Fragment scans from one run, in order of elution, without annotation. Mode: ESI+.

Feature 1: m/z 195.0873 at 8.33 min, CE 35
(88.9682 13)
(132.9578 13)
(137.9984 100)
(151.0898 3)
(177.0527 14)

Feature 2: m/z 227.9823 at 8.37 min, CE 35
(186.9367 100)
(209.2510 4)
(210.1132 6)

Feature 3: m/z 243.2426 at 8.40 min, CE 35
(183.1804 10)
(197.0891 13)
(198.1527 100)
(199.0532 7)
(200.9057 21)
(202.0049 33)
(207.1477 9)
(215.0815 18)
(225.1384 84)
(226.1167 12)

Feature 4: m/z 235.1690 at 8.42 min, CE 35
(104.9840 4)
(122.9729 9)
(179.0648 100)
(188.9619 12)
(191.1340 3)
(193.8464 58)
(207.1019 4)
(217.0753 32)

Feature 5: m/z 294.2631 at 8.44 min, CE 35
(249.0436 100)
(253.0518 4)
(276.2335 4)

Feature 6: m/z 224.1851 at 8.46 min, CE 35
(178.0367 5)
(182.9360 100)
(200.8268 9)
(205.8967 5)
(207.0410 79)
(208.1127 15)

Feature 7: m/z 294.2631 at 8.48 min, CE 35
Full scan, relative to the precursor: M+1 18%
(249.0786 100)
(276.0260 4)

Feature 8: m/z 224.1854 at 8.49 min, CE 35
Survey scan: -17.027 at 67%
(177.9717 7)
(182.8916 100)
(200.8555 5)
(206.1055 8)
(207.0669 71)
(207.9809 14)

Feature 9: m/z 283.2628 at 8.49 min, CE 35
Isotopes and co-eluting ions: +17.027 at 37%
(89.0076 17)
(94.9922 21)
(133.0992 18)
(149.1506 15)
(163.0282 16)
(176.9646 19)
(241.1725 23)
(242.0492 19)
(247.2322 57)
(265.1854 100)

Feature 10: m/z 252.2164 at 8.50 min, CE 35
(150.9351 9)
(196.0623 3)
(207.0337 100)
(210.9669 12)
(224.1518 3)
(228.9116 6)
(234.0025 16)

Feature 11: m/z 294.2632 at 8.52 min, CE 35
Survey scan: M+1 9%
(248.9880 100)
(252.7599 4)
(275.9976 4)

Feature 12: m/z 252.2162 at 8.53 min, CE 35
(151.0718 7)
(207.1394 100)
(210.8690 17)
(224.2160 6)
(234.1013 17)

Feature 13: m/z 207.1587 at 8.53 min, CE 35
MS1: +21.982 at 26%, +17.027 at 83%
(88.9472 24)
(132.9598 55)
(145.0786 32)
(151.0540 100)
(160.9874 5)
(189.0532 19)

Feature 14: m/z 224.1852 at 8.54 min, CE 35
(177.9982 5)
(182.9649 100)
(200.9240 7)
(207.0880 80)
(207.9953 14)

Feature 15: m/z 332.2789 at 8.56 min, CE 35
(147.9858 12)
(180.1388 12)
(246.2128 11)
(269.1080 13)
(274.2755 15)
(286.0975 14)
(287.1289 18)
(290.9769 63)
(313.9119 100)
(315.0810 21)

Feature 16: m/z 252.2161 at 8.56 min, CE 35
(150.9690 7)
(196.1866 8)
(207.1175 100)
(210.9692 20)
(224.1396 5)
(233.9879 19)
(234.9786 7)

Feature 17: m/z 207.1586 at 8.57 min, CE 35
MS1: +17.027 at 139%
(89.0324 25)
(132.9650 55)
(145.0254 34)
(150.9956 100)
(161.0609 3)
(165.8922 3)
(189.0338 21)

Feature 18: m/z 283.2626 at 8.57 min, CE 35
(94.9840 13)
(133.0372 17)
(135.0679 23)
(149.1585 14)
(177.0237 17)
(237.1317 13)
(241.2314 12)
(247.2979 20)
(265.1199 100)
(267.0745 16)

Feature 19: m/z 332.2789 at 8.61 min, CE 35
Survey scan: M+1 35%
(256.2639 11)
(268.9648 18)
(273.0159 13)
(286.9768 16)
(290.8038 15)
(304.0266 25)
(305.1153 13)
(309.7613 11)
(313.6862 100)
(314.2927 13)

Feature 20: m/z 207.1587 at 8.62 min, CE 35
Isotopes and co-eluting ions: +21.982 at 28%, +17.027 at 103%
(88.9780 27)
(123.0463 4)
(132.9612 60)
(145.0896 34)
(151.0624 100)
(165.0561 3)
(165.9253 3)
(177.0280 3)
(179.0311 7)
(188.9851 23)

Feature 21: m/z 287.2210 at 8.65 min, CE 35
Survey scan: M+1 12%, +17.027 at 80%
(175.0844 32)
(188.8911 16)
(203.0486 54)
(223.1418 21)
(224.9194 40)
(227.1646 25)
(240.2301 16)
(245.9398 20)
(268.9164 100)
(269.9665 24)

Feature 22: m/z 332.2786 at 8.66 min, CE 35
(231.0340 10)
(255.9117 17)
(269.2953 10)
(288.2103 6)
(290.7981 11)
(291.9747 7)
(300.9744 4)
(314.0866 100)
(315.0410 11)
(316.3866 4)

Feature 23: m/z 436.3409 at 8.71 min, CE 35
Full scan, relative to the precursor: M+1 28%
(149.1453 5)
(390.9847 100)

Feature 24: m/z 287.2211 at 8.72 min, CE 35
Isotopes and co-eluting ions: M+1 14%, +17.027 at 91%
(174.8980 21)
(187.0901 14)
(199.1815 26)
(202.9648 91)
(222.9331 19)
(225.1478 22)
(241.0211 23)
(250.1397 11)
(268.2126 17)
(269.3190 100)

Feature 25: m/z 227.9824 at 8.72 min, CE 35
(186.9617 100)
(209.0833 3)
(210.1150 5)

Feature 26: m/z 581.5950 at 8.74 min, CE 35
(519.6280 53)
(535.0817 37)
(539.5169 61)
(545.7735 33)
(564.1483 100)

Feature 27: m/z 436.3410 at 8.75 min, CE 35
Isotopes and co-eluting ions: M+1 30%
(390.9132 100)

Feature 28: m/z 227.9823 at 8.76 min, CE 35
(186.8890 100)
(209.2420 3)
(210.1430 5)

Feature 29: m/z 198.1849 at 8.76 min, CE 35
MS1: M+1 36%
(68.9128 53)
(80.9342 46)
(82.9830 100)
(93.0098 34)
(95.0153 47)
(96.9624 81)
(99.9888 39)
(106.9943 55)
(111.0019 37)
(120.9451 66)

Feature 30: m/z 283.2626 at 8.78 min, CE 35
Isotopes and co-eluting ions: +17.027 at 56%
(94.9250 9)
(109.0396 11)
(133.1078 22)
(135.1432 10)
(149.0235 17)
(164.9564 8)
(177.0127 16)
(242.1065 9)
(247.2171 21)
(265.1772 100)

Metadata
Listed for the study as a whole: Petroselinum crispum, blank sample
MS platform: LTQ-FT (Thermo Fisher Scientific)
Sample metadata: tissue: shoot; treatment: greenhouse grown, 34S labeled; organism: Petroselinum crispum; cultivar: Paramount
Data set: LC-MS analysis of parsley
